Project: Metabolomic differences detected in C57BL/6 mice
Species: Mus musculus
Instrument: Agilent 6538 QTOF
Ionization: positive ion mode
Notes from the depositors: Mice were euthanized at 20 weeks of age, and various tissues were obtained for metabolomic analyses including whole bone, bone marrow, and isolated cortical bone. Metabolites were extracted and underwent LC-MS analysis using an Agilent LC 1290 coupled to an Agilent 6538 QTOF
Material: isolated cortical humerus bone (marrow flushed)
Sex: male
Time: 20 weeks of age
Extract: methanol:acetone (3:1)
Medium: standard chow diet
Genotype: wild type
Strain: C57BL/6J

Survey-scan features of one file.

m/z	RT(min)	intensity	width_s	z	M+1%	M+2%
954.414	6.00	1.8e3	10	-	-	-
996.588	6.00	1.7e3	8	-	-	-
960.429	6.00	1.6e3	7	-	-	-
826.531	6.02	1.3e4	8	1	54	-
886.502	6.02	1.0e4	10	1	59	51
896.456	6.02	9.2e3	10	1	60	98
829.042	6.02	6.3e3	8	-	-	-
900.461	6.02	5.8e3	8	-	-	-
816.573	6.02	5.2e3	14	1	66	-
913.515	6.02	5.1e3	10	1	92	-
947.485	6.02	4.2e3	11	1	71	42
1025.613	6.02	4.2e3	7	1	50	-
937.626	6.02	3.8e3	8	1	63	-
1035.570	6.02	3.1e3	11	1	53	82
1238.309	6.02	2.7e3	5	1	68	-
956.413	6.02	2.6e3	11	-	-	-
1236.803	6.02	2.4e3	5	-	-	-
906.486	6.02	2.4e3	12	-	-	-
929.488	6.02	2.4e3	10	-	-	-
953.549	6.02	2.3e3	8	-	-	-
1232.824	6.02	2.2e3	5	-	-	-
1071.604	6.02	2.2e3	8	-	-	-
975.532	6.02	2.1e3	10	1	67	-
1249.799	6.02	1.8e3	5	-	-	-
1008.547	6.02	1.7e3	7	-	-	-
1006.547	6.02	1.7e3	8	-	-	-
983.557	6.02	1.6e3	11	-	-	-
796.602	6.04	1.2e4	5	1	45	-
802.531	6.04	1.2e4	11	1	59	-
359.163	6.04	4.1e3	10	-	-	-
361.163	6.04	4.0e3	10	-	-	-
473.140	6.04	2.1e3	14	-	-	-
363.155	6.04	2.1e3	5	-	-	-
619.286	6.04	1.7e3	7	-	-	-
993.521	6.04	1.6e3	7	-	-	-
814.616	6.07	6.2e3	5	-	-	-
418.744	6.07	6.0e3	10	2	73	-
862.499	6.07	4.5e3	10	1	53	75
451.160	6.07	3.4e3	22	-	-	-
305.148	6.07	3.1e3	27	-	-	-
240.235	6.07	1.5e3	23	-	-	-
524.265	6.09	1.2e4	10	2	54	-
198.081	6.09	9.2e3	31	-	-	-
114.051	6.09	4.9e3	8	-	-	-
420.754	6.09	4.6e3	10	-	-	-
878.482	6.09	2.7e3	7	-	-	-
115.085	6.09	2.7e3	26	-	-	-
420.247	6.09	2.7e3	10	-	-	-
882.494	6.09	2.3e3	10	-	-	-
877.483	6.09	2.2e3	7	-	-	-
891.525	6.09	1.5e3	16	-	-	-
504.336	6.11	9.7e3	8	-	-	-
513.799	6.11	4.7e3	8	-	-	-
1009.559	6.11	4.5e3	8	1	60	-
867.531	6.11	3.1e3	8	-	-	-
527.815	6.11	3.1e3	7	-	-	-
421.760	6.11	2.9e3	8	-	-	-
103.127	6.11	2.7e3	45	-	-	-
460.262	6.11	2.2e3	40	-	-	-
366.177	6.11	2.2e3	12	-	-	-
177.056	6.11	2.0e3	11	-	-	-
977.619	6.11	1.8e3	7	-	-	-
881.491	6.11	1.7e3	8	-	-	-
979.632	6.11	1.6e3	7	-	-	-
798.527	6.13	1.3e4	8	1	56	-
406.740	6.13	1.2e4	8	2	43	-
850.462	6.13	5.7e3	7	1	51	-
840.511	6.13	5.4e3	8	1	55	58
339.176	6.13	3.8e3	8	-	-	-
786.397	6.13	3.6e3	11	1	62	-
393.730	6.13	3.0e3	5	-	-	-
865.513	6.13	2.8e3	11	-	-	-
866.515	6.13	2.5e3	14	-	-	-
989.581	6.13	2.4e3	5	-	-	-
341.170	6.13	1.9e3	8	-	-	-
935.553	6.13	1.6e3	19	-	-	-
766.560	6.16	7.0e3	18	1	47	-
752.509	6.16	5.3e3	10	1	57	-
476.307	6.16	4.5e3	16	-	-	-
400.758	6.16	2.6e3	8	-	-	-
313.159	6.16	2.4e3	7	-	-	-
354.185	6.16	2.2e3	5	-	-	-
875.481	6.16	1.6e3	5	-	-	-
718.565	6.18	8.4e3	8	-	-	-
162.109	6.18	6.0e3	49	-	-	-
704.511	6.18	5.1e3	7	1	41	-
176.099	6.18	5.0e3	31	-	-	-
742.562	6.18	4.7e3	14	-	-	-
836.529	6.18	4.4e3	19	-	-	-
311.162	6.18	3.4e3	11	-	-	-
186.105	6.18	3.1e3	22	-	-	-
395.215	6.18	3.0e3	11	-	-	-
415.257	6.18	2.3e3	11	-	-	-
257.147	6.18	2.2e3	11	-	-	-
464.345	6.18	1.9e3	7	-	-	-
153.060	6.18	1.5e3	10	-	-	-
728.509	6.20	9.4e3	8	1	51	-
326.147	6.20	4.4e3	14	-	-	-
394.745	6.20	3.8e3	7	-	-	-
289.119	6.20	1.4e3	11	-	-	-
